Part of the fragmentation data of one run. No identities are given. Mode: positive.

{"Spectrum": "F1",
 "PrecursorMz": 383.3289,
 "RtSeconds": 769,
 "MZ": [133.0992, 135.1177, 177.1231, 180.0804, 189.1285, 191.0186, 213.0779, 223.0906, 223.1346, 257.1908, 287.2704, 328.3224, 365.3269, 383.3251],
 "intensity": [9, 11, 13, 15, 9, 11, 10, 9, 13, 10, 10, 10, 11, 100]}

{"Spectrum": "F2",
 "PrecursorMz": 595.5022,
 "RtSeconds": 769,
 "MZ": [142.9360, 143.0008, 231.2144, 296.3383, 313.2776, 511.2919, 512.2855, 553.4268, 592.3579, 592.4452, 592.4886, 592.5571, 593.5112, 595.5038],
 "intensity": [4, 3, 3, 3, 3, 8, 3, 3, 3, 5, 3, 3, 13, 100]}

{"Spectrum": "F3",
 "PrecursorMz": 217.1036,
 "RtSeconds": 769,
 "MZ": [134.0739, 134.0925, 148.0978, 162.1079, 172.1311, 175.1013, 176.1116, 178.1269, 201.0641, 201.1167, 202.0986, 217.1038],
 "intensity": [5, 7, 6, 9, 13, 6, 5, 5, 8, 5, 5, 100]}

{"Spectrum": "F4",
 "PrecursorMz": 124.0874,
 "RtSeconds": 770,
 "MZ": [123.0553, 123.0928, 123.9651, 124.0395, 124.0872],
 "intensity": [2, 11, 1, 11, 100]}

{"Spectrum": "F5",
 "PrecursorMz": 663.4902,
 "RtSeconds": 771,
 "MZ": [304.2421, 307.2728, 322.7120, 334.2325, 383.2160, 523.4621, 558.4413, 570.4895, 576.4615, 660.5356, 661.4639, 661.4822, 661.5343, 663.4896],
 "intensity": [3, 7, 4, 4, 3, 4, 5, 4, 11, 19, 9, 9, 32, 100]}

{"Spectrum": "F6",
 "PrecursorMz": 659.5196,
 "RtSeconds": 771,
 "MZ": [235.1306, 264.2747, 337.1658, 377.3065, 403.2649, 421.2630, 517.3829, 525.3333, 559.4310, 567.4816, 642.5169, 656.4825, 657.5084, 659.5176],
 "intensity": [5, 6, 5, 4, 4, 5, 6, 4, 8, 4, 4, 6, 97, 100]}

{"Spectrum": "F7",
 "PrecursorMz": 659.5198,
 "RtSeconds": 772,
 "MZ": [101.0735, 195.0980, 336.2560, 349.2096, 378.2574, 379.2823, 487.3951, 520.4130, 553.5261, 656.4449, 656.4851, 656.5334, 657.5082, 659.5229],
 "intensity": [5, 4, 4, 5, 5, 5, 4, 6, 4, 6, 10, 8, 60, 100]}

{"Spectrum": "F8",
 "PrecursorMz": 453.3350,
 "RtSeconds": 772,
 "MZ": [123.0385, 165.1279, 186.9666, 187.0061, 187.0368, 187.1435, 201.1149, 205.0450, 291.9303, 342.2580, 369.4460, 398.7297, 450.3970, 453.3321],
 "intensity": [6, 5, 4, 5, 93, 4, 5, 16, 5, 4, 5, 4, 5, 100]}

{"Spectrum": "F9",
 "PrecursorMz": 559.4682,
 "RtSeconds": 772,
 "MZ": [109.1000, 139.1201, 176.0712, 177.0564, 179.1804, 180.1819, 265.2532, 510.2173, 543.4559, 556.4730, 556.5620, 557.4532, 557.5456, 559.4685],
 "intensity": [5, 5, 4, 5, 5, 4, 5, 4, 4, 5, 5, 10, 6, 100]}

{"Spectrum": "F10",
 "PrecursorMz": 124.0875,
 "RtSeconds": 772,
 "MZ": [83.0606, 96.0800, 101.9478, 124.0870],
 "intensity": [2, 1, 1, 100]}

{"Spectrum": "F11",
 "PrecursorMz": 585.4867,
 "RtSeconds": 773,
 "MZ": [111.9990, 145.1001, 235.1316, 276.1702, 392.2233, 401.3434, 530.4522, 553.4303, 570.5070, 582.3745, 582.4495, 582.5482, 583.4725, 585.4835],
 "intensity": [4, 6, 9, 5, 3, 4, 3, 3, 5, 8, 8, 5, 41, 100]}

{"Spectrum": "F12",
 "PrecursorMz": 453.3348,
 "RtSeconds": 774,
 "MZ": [109.1025, 124.1221, 187.0357, 205.0557, 205.1476, 290.1402, 313.3718, 327.3035, 350.1254, 377.0834, 450.2391, 450.3704, 450.4587, 453.3334],
 "intensity": [4, 5, 54, 4, 6, 5, 3, 4, 4, 6, 5, 5, 4, 100]}

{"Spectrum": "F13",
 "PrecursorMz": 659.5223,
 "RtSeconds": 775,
 "MZ": [101.0762, 235.1304, 337.1931, 440.2204, 447.3772, 519.3940, 523.4543, 559.4329, 568.4868, 656.5131, 657.3715, 657.4347, 657.5074, 659.5217],
 "intensity": [3, 12, 3, 3, 10, 4, 3, 4, 3, 13, 3, 4, 39, 100]}

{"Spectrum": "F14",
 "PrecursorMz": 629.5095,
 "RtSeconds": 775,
 "MZ": [250.2514, 285.0038, 289.1947, 348.2690, 421.3740, 445.1323, 610.4864, 611.4995, 612.4996, 613.4941, 626.3858, 626.4822, 627.4937, 629.5134],
 "intensity": [4, 4, 3, 3, 4, 3, 5, 11, 3, 4, 3, 24, 100, 59]}

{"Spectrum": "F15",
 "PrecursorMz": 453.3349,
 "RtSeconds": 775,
 "MZ": [187.0363, 205.0414, 249.1124, 251.2355, 295.1497, 386.9781, 409.4563, 415.7744, 448.1844, 449.0976, 451.3099, 451.8004, 453.3300],
 "intensity": [96, 7, 4, 7, 6, 4, 3, 11, 5, 4, 8, 4, 100]}

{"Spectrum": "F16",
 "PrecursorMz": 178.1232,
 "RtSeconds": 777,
 "MZ": [119.0514, 134.0711, 163.0906, 178.1209],
 "intensity": [15, 10, 15, 100]}

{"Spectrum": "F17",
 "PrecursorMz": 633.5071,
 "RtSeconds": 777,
 "MZ": [279.2292, 421.3656, 461.3953, 493.3894, 527.4764, 543.4822, 545.4952, 612.5016, 629.5114, 630.3926, 630.4406, 630.5158, 631.5106, 633.5066],
 "intensity": [7, 9, 6, 7, 13, 17, 13, 12, 13, 6, 8, 90, 34, 100]}

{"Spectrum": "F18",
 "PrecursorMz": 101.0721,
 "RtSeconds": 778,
 "MZ": [98.0079, 101.0717],
 "intensity": [6, 100]}

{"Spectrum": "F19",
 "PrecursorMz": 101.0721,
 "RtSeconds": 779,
 "MZ": [98.0057, 101.0716],
 "intensity": [2, 100]}

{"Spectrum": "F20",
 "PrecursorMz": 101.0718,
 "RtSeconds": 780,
 "MZ": [98.0070, 101.0719],
 "intensity": [6, 100]}

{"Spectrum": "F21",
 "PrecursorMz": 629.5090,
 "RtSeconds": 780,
 "MZ": [123.0535, 145.1015, 245.2192, 247.2389, 348.2685, 421.3568, 422.3701, 580.8558, 609.4878, 611.4955, 612.4957, 626.4765, 627.4955, 629.5099],
 "intensity": [3, 2, 2, 2, 2, 3, 3, 2, 3, 8, 3, 23, 90, 100]}

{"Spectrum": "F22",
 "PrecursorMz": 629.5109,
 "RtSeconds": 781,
 "MZ": [235.1247, 297.2715, 301.1701, 554.2678, 596.3290, 609.4811, 610.4948, 611.5123, 612.4918, 626.4858, 627.4306, 627.4932, 627.6171, 629.5103],
 "intensity": [2, 2, 2, 2, 2, 6, 3, 3, 2, 14, 8, 86, 2, 100]}

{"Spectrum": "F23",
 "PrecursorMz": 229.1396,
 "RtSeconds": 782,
 "MZ": [145.0941, 162.9750, 184.8878, 187.0963, 188.1188, 211.1196, 212.1140, 229.1414],
 "intensity": [11, 5, 10, 7, 9, 8, 5, 100]}

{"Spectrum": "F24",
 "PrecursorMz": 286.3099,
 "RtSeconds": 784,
 "MZ": [85.1087, 97.1028, 109.0753, 227.1213, 230.8954, 233.9009, 243.8830, 261.8939, 262.8955, 264.7698, 279.9022, 280.8995, 281.8932, 286.3085],
 "intensity": [4, 6, 6, 5, 4, 5, 4, 13, 6, 7, 12, 4, 10, 100]}

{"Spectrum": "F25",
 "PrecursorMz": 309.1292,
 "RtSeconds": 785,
 "MZ": [119.0826, 176.1516, 184.8845, 290.2121, 295.0646, 307.1078, 307.1691, 307.1881, 307.2189, 307.2542, 309.1338],
 "intensity": [12, 13, 8, 15, 10, 15, 10, 12, 9, 9, 100]}

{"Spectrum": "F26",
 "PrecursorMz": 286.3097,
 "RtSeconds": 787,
 "MZ": [85.1083, 187.9841, 210.8830, 217.1378, 222.8595, 233.8980, 243.8786, 249.9109, 251.9066, 261.8961, 263.8939, 270.1606, 279.9086, 286.3094],
 "intensity": [19, 16, 12, 11, 16, 11, 11, 15, 45, 13, 14, 14, 17, 100]}

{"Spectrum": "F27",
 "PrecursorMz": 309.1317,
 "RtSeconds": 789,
 "MZ": [109.0995, 122.1023, 175.1369, 217.0390, 262.2235, 265.2469, 307.1178, 307.2659, 309.1334],
 "intensity": [11, 10, 9, 8, 7, 7, 9, 6, 100]}

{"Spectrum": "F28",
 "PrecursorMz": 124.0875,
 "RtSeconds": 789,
 "MZ": [83.0620, 84.0558, 107.0610, 122.0151, 124.0878],
 "intensity": [1, 2, 1, 1, 100]}

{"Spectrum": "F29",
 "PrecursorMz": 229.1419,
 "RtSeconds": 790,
 "MZ": [119.9742, 149.0783, 163.9694, 170.0897, 189.1092, 190.0984, 190.9019, 200.0950, 229.1420],
 "intensity": [6, 2, 6, 3, 5, 4, 7, 3, 100]}

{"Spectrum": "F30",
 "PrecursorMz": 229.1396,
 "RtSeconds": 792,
 "MZ": [159.9519, 163.9659, 164.0148, 181.9790, 184.8837, 186.9836, 187.1245, 189.1205, 202.1312, 203.1308, 229.1418],
 "intensity": [4, 7, 4, 7, 6, 7, 7, 12, 8, 8, 100]}

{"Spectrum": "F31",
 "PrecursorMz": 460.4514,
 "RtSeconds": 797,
 "MZ": [95.0886, 149.1350, 172.1201, 240.2846, 252.2370, 270.2778, 292.2982, 294.2780, 310.3051, 336.3232, 404.3726, 441.4273, 458.4349, 460.4524],
 "intensity": [8, 11, 4, 5, 5, 5, 4, 7, 8, 13, 5, 6, 10, 100]}

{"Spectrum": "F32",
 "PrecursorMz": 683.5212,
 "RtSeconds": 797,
 "MZ": [95.0850, 147.9809, 193.1370, 245.1467, 265.2581, 311.0555, 375.2737, 513.4342, 527.4801, 573.3918, 589.5036, 680.5009, 681.5001, 683.5209],
 "intensity": [3, 2, 2, 2, 3, 3, 2, 2, 2, 3, 2, 7, 17, 100]}

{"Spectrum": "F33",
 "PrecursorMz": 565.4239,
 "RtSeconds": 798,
 "MZ": [173.0937, 258.1596, 264.2681, 265.2524, 265.2699, 282.2780, 300.2890, 330.2518, 405.3748, 544.5147, 545.5103, 562.4897, 563.4745, 565.4200],
 "intensity": [24, 35, 37, 7, 10, 16, 9, 27, 10, 16, 10, 8, 8, 100]}

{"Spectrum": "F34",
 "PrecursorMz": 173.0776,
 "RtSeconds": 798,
 "MZ": [86.0972, 116.9713, 130.0367, 130.0622, 173.0779],
 "intensity": [12, 13, 14, 42, 100]}

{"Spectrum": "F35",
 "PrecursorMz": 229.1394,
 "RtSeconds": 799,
 "MZ": [142.9983, 146.9545, 163.9672, 186.9741, 189.1140, 229.1391],
 "intensity": [12, 10, 14, 6, 8, 100]}

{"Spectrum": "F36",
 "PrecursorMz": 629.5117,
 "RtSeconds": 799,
 "MZ": [123.0382, 307.2664, 389.2533, 443.8104, 492.3533, 611.5026, 612.5118, 613.4948, 614.5120, 626.4778, 627.3604, 627.3956, 627.4934, 629.5084],
 "intensity": [3, 5, 3, 3, 3, 6, 3, 3, 6, 5, 4, 4, 93, 100]}

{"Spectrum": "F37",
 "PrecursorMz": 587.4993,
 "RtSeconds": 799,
 "MZ": [139.1159, 226.1734, 235.1681, 261.1440, 317.3321, 353.2774, 401.3399, 445.3561, 467.9801, 567.4777, 573.5361, 584.4709, 585.4874, 587.4975],
 "intensity": [3, 5, 7, 4, 4, 4, 4, 4, 3, 3, 5, 11, 58, 100]}

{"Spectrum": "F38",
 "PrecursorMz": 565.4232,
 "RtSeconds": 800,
 "MZ": [173.0909, 191.1031, 258.1574, 264.2687, 265.2513, 282.2745, 300.2906, 330.2513, 331.2555, 544.5065, 545.5001, 562.4918, 563.4891, 565.4216],
 "intensity": [22, 8, 27, 32, 7, 12, 12, 30, 11, 23, 11, 14, 9, 100]}

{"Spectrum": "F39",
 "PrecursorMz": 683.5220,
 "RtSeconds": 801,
 "MZ": [118.0875, 138.1373, 263.1540, 282.2768, 299.1999, 361.2279, 501.5566, 593.4850, 613.4321, 667.5757, 680.5131, 681.4344, 681.5063, 683.5205],
 "intensity": [5, 2, 4, 3, 3, 2, 3, 2, 2, 3, 3, 2, 17, 100]}

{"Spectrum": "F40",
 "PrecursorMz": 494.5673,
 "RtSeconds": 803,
 "MZ": [83.0868, 143.9081, 151.9981, 236.2334, 242.2804, 261.1306, 284.2875, 325.2770, 405.4003, 454.3274, 474.4620, 492.4011, 492.5134, 494.5668],
 "intensity": [1, 1, 1, 1, 1, 1, 1, 1, 1, 1, 1, 2, 3, 100]}

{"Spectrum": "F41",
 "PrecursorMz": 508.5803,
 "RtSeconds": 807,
 "MZ": [97.1001, 142.9365, 160.9477, 255.0979, 256.2653, 271.3239, 282.2822, 283.2776, 300.2871, 422.8398, 432.9846, 505.4047, 506.5324, 508.5807],
 "intensity": [2, 3, 3, 2, 3, 2, 5, 3, 4, 2, 2, 2, 2, 100]}

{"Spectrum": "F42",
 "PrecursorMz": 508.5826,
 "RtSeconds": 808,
 "MZ": [142.9381, 196.9718, 237.2243, 254.2450, 281.3086, 282.2796, 284.2968, 300.2867, 309.2758, 325.2139, 424.3405, 495.4874, 506.5317, 508.5823],
 "intensity": [4, 2, 2, 2, 3, 10, 2, 8, 2, 2, 2, 3, 3, 100]}

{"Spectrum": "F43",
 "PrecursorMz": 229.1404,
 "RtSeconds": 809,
 "MZ": [119.9773, 127.9730, 145.9587, 213.1124, 215.0968, 229.1382],
 "intensity": [6, 8, 7, 5, 4, 100]}

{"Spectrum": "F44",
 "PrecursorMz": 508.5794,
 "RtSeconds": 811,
 "MZ": [139.1189, 142.9406, 240.2661, 256.2594, 270.3114, 282.2766, 282.3283, 284.3263, 300.2891, 494.4559, 498.5876, 505.3459, 506.5252, 508.5798],
 "intensity": [3, 3, 2, 3, 2, 6, 3, 5, 15, 2, 3, 2, 3, 100]}

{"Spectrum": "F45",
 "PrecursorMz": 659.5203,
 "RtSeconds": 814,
 "MZ": [81.0696, 101.0766, 131.0846, 159.1158, 205.1041, 211.0852, 241.2023, 571.5049, 643.9193, 656.4897, 656.5267, 657.4490, 657.5058, 659.5197],
 "intensity": [7, 11, 9, 8, 6, 9, 6, 7, 6, 21, 27, 10, 36, 100]}

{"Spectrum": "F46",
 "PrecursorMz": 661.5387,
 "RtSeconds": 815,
 "MZ": [292.2200, 324.3036, 351.9061, 366.2970, 449.4076, 489.4366, 541.5112, 551.4610, 640.5355, 658.5020, 658.5422, 659.5247, 659.6224, 661.5347],
 "intensity": [4, 5, 6, 5, 8, 5, 6, 5, 5, 8, 11, 98, 7, 100]}

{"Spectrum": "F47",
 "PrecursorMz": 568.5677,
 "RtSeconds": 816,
 "MZ": [265.2554, 282.2788, 283.2802, 284.2899, 300.2863, 301.2882, 310.3093, 311.2858, 312.3256, 565.4560, 565.5640, 566.4288, 566.4631, 568.5709],
 "intensity": [10, 36, 8, 9, 33, 17, 7, 8, 18, 43, 11, 9, 15, 100]}

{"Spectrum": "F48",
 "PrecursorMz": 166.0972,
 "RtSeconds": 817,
 "MZ": [124.0878, 125.0886, 132.9682, 148.0815, 149.0220, 149.0597, 166.0959],
 "intensity": [42, 11, 10, 10, 6, 8, 100]}

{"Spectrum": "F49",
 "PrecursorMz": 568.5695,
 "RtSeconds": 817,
 "MZ": [236.2420, 265.2619, 282.2774, 283.2704, 300.2909, 301.2951, 310.3037, 311.2950, 312.3270, 565.4500, 565.5577, 566.4188, 566.4624, 568.5640],
 "intensity": [5, 7, 27, 5, 21, 10, 7, 15, 5, 15, 12, 5, 14, 100]}

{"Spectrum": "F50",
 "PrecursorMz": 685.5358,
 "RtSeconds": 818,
 "MZ": [101.0749, 248.2195, 282.2766, 347.3384, 357.2708, 380.7419, 547.5082, 585.3352, 620.5101, 622.5320, 629.1588, 682.5554, 683.5247, 685.5403],
 "intensity": [5, 5, 17, 5, 5, 5, 6, 5, 5, 6, 6, 18, 67, 100]}

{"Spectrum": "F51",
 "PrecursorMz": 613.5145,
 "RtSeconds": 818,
 "MZ": [95.0867, 123.0456, 150.1348, 263.1559, 264.2731, 333.2733, 493.4714, 578.5379, 609.4771, 610.3484, 610.4875, 611.4439, 611.4993, 613.5176],
 "intensity": [3, 2, 2, 3, 2, 2, 2, 2, 2, 2, 12, 3, 40, 100]}

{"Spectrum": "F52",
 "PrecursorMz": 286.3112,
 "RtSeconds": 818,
 "MZ": [81.0681, 85.1030, 116.9742, 228.8983, 230.8911, 233.8961, 238.8711, 244.8798, 253.8993, 254.7782, 261.8925, 279.9006, 281.9107, 286.3102],
 "intensity": [6, 12, 12, 10, 6, 10, 10, 11, 8, 13, 14, 39, 19, 100]}

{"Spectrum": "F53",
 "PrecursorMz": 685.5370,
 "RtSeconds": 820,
 "MZ": [101.0746, 109.0914, 149.1315, 165.1671, 174.9952, 205.0102, 445.3695, 485.4243, 666.6392, 681.7813, 682.5086, 682.5834, 683.5160, 685.5372],
 "intensity": [3, 2, 2, 2, 3, 2, 3, 3, 2, 3, 2, 3, 29, 100]}

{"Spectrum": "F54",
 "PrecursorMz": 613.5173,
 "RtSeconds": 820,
 "MZ": [263.1594, 285.3275, 297.2740, 303.2280, 329.2423, 333.2947, 370.2292, 511.4128, 571.5131, 610.5086, 611.3854, 611.5007, 613.5173],
 "intensity": [6, 1, 2, 3, 1, 1, 2, 1, 2, 4, 4, 61, 100]}

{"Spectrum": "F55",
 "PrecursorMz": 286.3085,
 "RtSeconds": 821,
 "MZ": [80.9507, 220.8738, 228.8899, 230.8895, 233.9079, 238.8767, 240.8749, 251.9069, 261.8998, 263.8950, 275.3123, 279.9027, 284.3314, 286.3088],
 "intensity": [15, 9, 7, 9, 15, 11, 10, 10, 10, 25, 10, 6, 10, 100]}

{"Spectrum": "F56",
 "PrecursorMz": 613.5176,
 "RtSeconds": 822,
 "MZ": [109.1042, 263.1696, 263.2431, 303.2293, 333.2762, 471.3868, 472.3898, 493.5073, 610.3698, 610.4227, 610.4929, 611.3935, 611.5030, 613.5173],
 "intensity": [1, 1, 1, 1, 2, 1, 1, 1, 1, 2, 4, 1, 29, 100]}

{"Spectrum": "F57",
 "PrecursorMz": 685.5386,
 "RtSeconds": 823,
 "MZ": [101.0721, 176.0538, 189.1721, 263.1636, 264.1613, 445.3750, 545.4200, 591.8218, 593.5360, 631.4583, 639.3337, 682.4928, 683.5216, 685.5378],
 "intensity": [10, 2, 2, 5, 2, 6, 6, 2, 3, 3, 2, 2, 17, 100]}

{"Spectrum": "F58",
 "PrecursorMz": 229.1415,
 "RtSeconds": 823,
 "MZ": [119.9720, 184.8903, 186.9801, 190.0960, 202.8984, 229.1386],
 "intensity": [8, 9, 8, 5, 7, 100]}

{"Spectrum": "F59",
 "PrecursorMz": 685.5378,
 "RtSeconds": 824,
 "MZ": [101.0709, 263.1678, 267.1327, 357.2250, 458.3817, 545.3804, 612.5008, 614.5286, 643.4423, 682.5018, 683.4590, 683.5179, 683.9588, 685.5390],
 "intensity": [5, 2, 2, 1, 1, 2, 2, 3, 1, 2, 2, 12, 2, 100]}

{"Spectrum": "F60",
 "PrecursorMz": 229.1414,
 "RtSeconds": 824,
 "MZ": [107.0607, 119.9755, 142.9877, 145.9597, 163.9639, 181.9722, 189.1133, 229.1388],
 "intensity": [8, 3, 7, 8, 7, 5, 9, 100]}

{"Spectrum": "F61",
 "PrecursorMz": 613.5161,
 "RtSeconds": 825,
 "MZ": [223.1246, 263.1571, 263.2354, 303.2322, 304.2314, 330.2524, 333.2762, 334.2773, 493.5063, 610.4866, 610.5846, 611.3878, 611.5036, 613.5173],
 "intensity": [1, 1, 1, 1, 1, 1, 2, 1, 1, 4, 1, 1, 19, 100]}

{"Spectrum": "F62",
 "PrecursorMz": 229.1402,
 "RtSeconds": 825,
 "MZ": [90.9749, 129.9684, 142.9902, 145.0789, 145.9525, 149.0725, 186.9669, 187.9838, 204.9926, 229.1409],
 "intensity": [12, 11, 5, 6, 4, 7, 3, 6, 5, 100]}

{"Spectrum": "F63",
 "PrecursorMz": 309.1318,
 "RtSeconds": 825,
 "MZ": [90.9760, 135.1207, 137.1347, 145.1013, 166.0667, 179.1396, 184.1201, 195.1352, 226.0543, 247.2463, 251.2812, 307.1373, 307.2202, 309.1347],
 "intensity": [10, 9, 7, 9, 9, 11, 8, 12, 6, 13, 5, 13, 11, 100]}

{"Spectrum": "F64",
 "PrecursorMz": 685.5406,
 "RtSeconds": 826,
 "MZ": [101.0691, 223.1323, 394.4217, 445.3625, 541.4820, 560.4327, 586.4420, 617.4917, 627.4434, 633.4712, 682.4948, 683.4473, 683.5259, 685.5388],
 "intensity": [4, 5, 2, 2, 2, 2, 3, 3, 2, 2, 2, 2, 10, 100]}

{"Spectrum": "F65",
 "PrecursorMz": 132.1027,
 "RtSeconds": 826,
 "MZ": [86.0982, 110.0175, 121.9603, 132.1011],
 "intensity": [86, 15, 7, 100]}

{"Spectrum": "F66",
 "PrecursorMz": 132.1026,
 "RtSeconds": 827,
 "MZ": [86.0986, 107.0128, 109.0154, 110.0142, 123.9546, 132.1015],
 "intensity": [84, 10, 8, 16, 8, 100]}

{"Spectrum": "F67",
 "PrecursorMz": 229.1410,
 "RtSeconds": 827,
 "MZ": [90.9755, 118.9647, 125.0396, 131.0574, 141.9820, 142.9890, 146.1094, 163.9597, 179.9770, 229.1417],
 "intensity": [21, 12, 7, 10, 14, 8, 13, 10, 9, 100]}

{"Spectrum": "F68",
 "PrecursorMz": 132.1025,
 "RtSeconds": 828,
 "MZ": [86.0997, 87.1042, 100.0158, 106.0155, 109.0161, 110.0183, 111.0195, 132.1042],
 "intensity": [49, 11, 26, 6, 4, 12, 5, 100]}

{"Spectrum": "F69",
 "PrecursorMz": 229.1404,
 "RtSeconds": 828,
 "MZ": [90.9778, 108.0658, 133.0631, 141.9807, 142.9982, 148.0860, 163.0009, 212.1167, 229.1428],
 "intensity": [5, 3, 4, 4, 12, 5, 6, 3, 100]}

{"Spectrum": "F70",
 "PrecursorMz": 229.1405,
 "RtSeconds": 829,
 "MZ": [135.9735, 142.9916, 148.0866, 160.0778, 184.0839, 184.8798, 186.9713, 188.1183],
 "intensity": [51, 49, 51, 100, 67, 41, 69, 54]}

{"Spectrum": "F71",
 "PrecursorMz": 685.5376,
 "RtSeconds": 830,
 "MZ": [118.0853, 157.8898, 263.1632, 334.2755, 411.2332, 614.5264, 649.4922, 664.6567, 666.6361, 682.5609, 682.6179, 683.4229, 683.5012, 685.5366],
 "intensity": [5, 3, 3, 3, 2, 4, 3, 3, 3, 2, 3, 7, 12, 100]}

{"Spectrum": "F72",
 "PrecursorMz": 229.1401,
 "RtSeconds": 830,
 "MZ": [90.9771, 145.9560, 148.0896, 149.0817, 163.9677, 186.9799, 188.1218, 190.8947, 192.1573, 229.1415],
 "intensity": [4, 9, 4, 4, 14, 6, 5, 2, 3, 100]}

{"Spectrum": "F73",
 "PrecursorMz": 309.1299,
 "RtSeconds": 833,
 "MZ": [97.0639, 135.1186, 137.1323, 139.1102, 140.9910, 214.1262, 221.1124, 241.1080, 307.2629, 309.1299],
 "intensity": [8, 6, 12, 7, 5, 10, 13, 10, 6, 100]}

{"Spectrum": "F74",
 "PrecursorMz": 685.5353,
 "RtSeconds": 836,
 "MZ": [261.1411, 325.7117, 345.1843, 348.2519, 567.4753, 585.4460, 609.4900, 614.5190, 632.4622, 651.4941, 682.5496, 683.5128, 683.5867, 685.5389],
 "intensity": [2, 2, 3, 2, 3, 3, 3, 4, 3, 4, 3, 8, 3, 100]}

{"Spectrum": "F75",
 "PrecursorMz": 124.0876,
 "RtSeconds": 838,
 "MZ": [83.0643, 124.0875],
 "intensity": [1, 100]}

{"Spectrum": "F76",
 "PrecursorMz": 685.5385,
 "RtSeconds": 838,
 "MZ": [118.0866, 156.0415, 325.1983, 546.4103, 597.5307, 614.5214, 637.5609, 682.5540, 682.7360, 683.4671, 683.5116, 683.5820, 683.9202, 685.5401],
 "intensity": [2, 3, 2, 2, 2, 4, 2, 5, 2, 3, 9, 4, 3, 100]}

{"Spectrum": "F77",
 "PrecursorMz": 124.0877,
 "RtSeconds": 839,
 "MZ": [77.9404, 83.0576, 84.0461, 107.0424, 124.0874],
 "intensity": [2, 1, 1, 1, 100]}

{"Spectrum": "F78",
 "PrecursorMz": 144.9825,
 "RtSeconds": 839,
 "MZ": [100.1089, 103.9592, 104.0277, 121.9667, 122.9668, 123.9666, 129.9602, 131.9628, 133.9619, 144.9796],
 "intensity": [5, 4, 5, 100, 3, 15, 4, 19, 4, 53]}

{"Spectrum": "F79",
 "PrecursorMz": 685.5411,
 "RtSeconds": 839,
 "MZ": [185.0787, 223.9995, 286.2332, 336.9833, 380.2904, 512.3806, 545.4996, 614.5101, 618.5613, 676.0401, 681.4133, 681.5458, 683.5139, 685.5367],
 "intensity": [3, 3, 3, 4, 3, 3, 3, 3, 3, 3, 3, 3, 12, 100]}

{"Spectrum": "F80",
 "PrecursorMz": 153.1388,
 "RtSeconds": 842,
 "MZ": [111.0921, 113.0348, 136.0621, 153.1403],
 "intensity": [9, 7, 9, 100]}

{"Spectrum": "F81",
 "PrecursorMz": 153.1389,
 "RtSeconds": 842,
 "MZ": [109.0675, 153.1381],
 "intensity": [7, 100]}

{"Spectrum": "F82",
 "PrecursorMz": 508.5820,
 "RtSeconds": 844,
 "MZ": [95.0858, 141.1264, 254.2479, 256.2576, 256.2991, 282.2836, 283.2811, 300.2890, 446.9747, 505.3397, 506.4288, 506.4742, 506.5320, 508.5828],
 "intensity": [2, 2, 5, 2, 4, 2, 2, 7, 2, 2, 3, 7, 79, 100]}

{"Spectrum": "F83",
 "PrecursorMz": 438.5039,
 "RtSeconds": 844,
 "MZ": [98.9817, 184.1585, 185.8913, 186.2180, 214.2561, 215.0339, 216.8746, 271.3235, 324.0426, 334.3565, 356.1074, 436.4505, 436.5000, 438.5034],
 "intensity": [3, 2, 2, 2, 2, 2, 2, 2, 2, 2, 2, 7, 2, 100]}

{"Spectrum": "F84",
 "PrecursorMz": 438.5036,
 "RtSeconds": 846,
 "MZ": [171.1327, 184.1739, 214.2525, 219.1862, 261.0886, 284.8185, 307.3139, 348.9877, 375.2261, 392.1731, 436.3264, 436.4551, 436.8694, 438.5027],
 "intensity": [2, 2, 2, 2, 2, 1, 1, 2, 1, 1, 2, 18, 2, 100]}

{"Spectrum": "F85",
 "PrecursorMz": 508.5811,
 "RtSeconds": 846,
 "MZ": [85.1091, 86.0632, 172.9046, 242.2512, 256.2646, 265.2509, 270.3205, 282.2805, 284.3281, 300.2851, 460.4487, 506.3719, 506.5289, 508.5807],
 "intensity": [2, 1, 1, 1, 1, 2, 2, 2, 2, 1, 1, 2, 51, 100]}

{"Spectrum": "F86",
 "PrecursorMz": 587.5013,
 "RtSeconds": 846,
 "MZ": [175.1456, 191.1897, 251.1980, 264.2714, 311.2988, 318.2931, 353.3059, 543.4354, 567.5457, 584.4562, 584.5573, 585.4954, 585.5553, 587.4996],
 "intensity": [9, 9, 9, 12, 12, 13, 9, 8, 20, 13, 30, 23, 14, 100]}

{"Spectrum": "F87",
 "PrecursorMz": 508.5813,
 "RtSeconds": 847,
 "MZ": [150.1339, 254.2505, 296.1473, 300.2876, 399.3185, 401.1221, 433.7893, 472.2561, 499.7390, 505.2764, 506.5287, 508.5846],
 "intensity": [2, 5, 3, 5, 3, 3, 2, 3, 2, 4, 100, 98]}

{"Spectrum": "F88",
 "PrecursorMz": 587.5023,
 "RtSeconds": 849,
 "MZ": [95.0852, 121.1003, 149.1294, 252.2818, 265.0935, 311.2900, 362.3322, 398.8496, 488.4844, 572.4959, 584.4560, 584.5616, 585.4833, 587.4988],
 "intensity": [8, 6, 7, 10, 8, 26, 7, 9, 10, 11, 8, 10, 31, 100]}

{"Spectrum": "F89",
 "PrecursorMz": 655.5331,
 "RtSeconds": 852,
 "MZ": [82.9432, 149.1264, 203.9888, 224.0591, 233.1447, 264.2713, 267.1336, 346.2423, 409.7719, 453.3539, 588.5189, 653.1714, 653.5123, 655.5303],
 "intensity": [4, 5, 4, 4, 4, 7, 4, 6, 5, 5, 3, 6, 65, 100]}

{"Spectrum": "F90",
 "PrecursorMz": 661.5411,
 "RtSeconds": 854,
 "MZ": [223.1262, 281.2363, 361.2467, 415.3526, 560.9911, 571.5141, 584.8074, 590.4629, 591.4780, 592.4724, 657.5626, 658.5345, 659.5253, 661.5385],
 "intensity": [8, 5, 5, 5, 5, 6, 5, 5, 13, 9, 6, 24, 41, 100]}

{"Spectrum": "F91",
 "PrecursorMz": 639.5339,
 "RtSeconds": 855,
 "MZ": [189.1213, 249.0837, 275.1609, 307.2950, 330.2534, 332.2836, 458.2096, 547.5004, 548.5001, 558.1284, 634.8359, 636.5283, 637.5159, 639.5322],
 "intensity": [4, 5, 4, 4, 6, 6, 5, 9, 4, 5, 5, 18, 24, 100]}

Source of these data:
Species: Mus musculus
MS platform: maXis
Preparation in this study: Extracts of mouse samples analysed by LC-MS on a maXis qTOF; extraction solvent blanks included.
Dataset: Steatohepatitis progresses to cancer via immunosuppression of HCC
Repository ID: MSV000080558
